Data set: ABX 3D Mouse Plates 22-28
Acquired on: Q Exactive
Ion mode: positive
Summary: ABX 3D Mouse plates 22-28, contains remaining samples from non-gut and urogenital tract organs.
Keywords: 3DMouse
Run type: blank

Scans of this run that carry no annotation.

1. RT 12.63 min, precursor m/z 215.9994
173.989 = 45; 115.964 = 9; 87.977 = 100; 68.922 = 4; 68.916 = 4

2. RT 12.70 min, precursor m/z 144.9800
144.982 = 5; 121.966 = 100; 103.956 = 13; 62.929 = 20

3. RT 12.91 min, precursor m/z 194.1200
135.044 = 100; 93.071 = 7; 87.977 = 11; 67.946 = 8; 59.043 = 8; 58.066 = 14

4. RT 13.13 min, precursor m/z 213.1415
213.142 = 100; 195.132 = 11; 145.043 = 23; 129.048 = 7; 128.975 = 5; 126.158 = 5; 74.094 = 4

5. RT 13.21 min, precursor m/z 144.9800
144.982 = 6; 121.966 = 100; 103.956 = 15; 62.929 = 20

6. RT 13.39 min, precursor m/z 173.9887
132.081 = 100; 118.967 = 42; 87.977 = 44; 79.877 = 22

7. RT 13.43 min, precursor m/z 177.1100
177.114 = 100; 166.826 = 5; 136.087 = 21

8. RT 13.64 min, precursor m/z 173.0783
173.079 = 100; 156.069 = 2; 132.081 = 3; 118.967 = 3; 71.977 = 1

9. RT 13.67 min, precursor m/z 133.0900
123.964 = 83; 122.969 = 3; 118.967 = 3; 117.959 = 8; 110.060 = 4; 105.954 = 17; 98.007 = 16; 90.001 = 4; 89.060 = 24; 89.002 = 34; 79.997 = 3; 64.928 = 100; 62.930 = 4; 59.931 = 2

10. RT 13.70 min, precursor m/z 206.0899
206.091 = 37; 189.091 = 23; 184.001 = 8; 165.114 = 9; 165.090 = 8; 164.118 = 8; 163.098 = 13; 149.060 = 11; 133.975 = 26; 123.044 = 13; 116.053 = 11; 115.964 = 100; 113.964 = 26; 58.066 = 35

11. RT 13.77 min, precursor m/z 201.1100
201.114 = 100; 179.002 = 4; 178.003 = 7; 161.108 = 5; 161.095 = 15; 160.087 = 6; 159.091 = 5; 91.915 = 5; 90.977 = 5; 64.978 = 4

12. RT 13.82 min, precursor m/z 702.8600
362.926 = 15; 294.938 = 5; 226.952 = 100; 158.964 = 63; 90.977 = 56

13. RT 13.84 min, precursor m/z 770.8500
347.678 = 4; 328.031 = 5; 326.789 = 5; 294.940 = 6; 274.727 = 5; 226.951 = 100; 191.187 = 4; 158.964 = 53; 91.915 = 5; 90.977 = 45; 71.080 = 4; 50.991 = 3

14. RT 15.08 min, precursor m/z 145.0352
126.956 = 5; 122.019 = 100; 121.966 = 68; 118.967 = 5; 104.009 = 4; 103.956 = 9; 97.008 = 3; 84.960 = 9; 62.930 = 13; 55.935 = 3

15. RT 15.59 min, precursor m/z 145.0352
126.955 = 3; 122.019 = 100; 121.966 = 20; 118.967 = 3; 104.009 = 4; 97.008 = 5; 84.960 = 11; 62.929 = 3
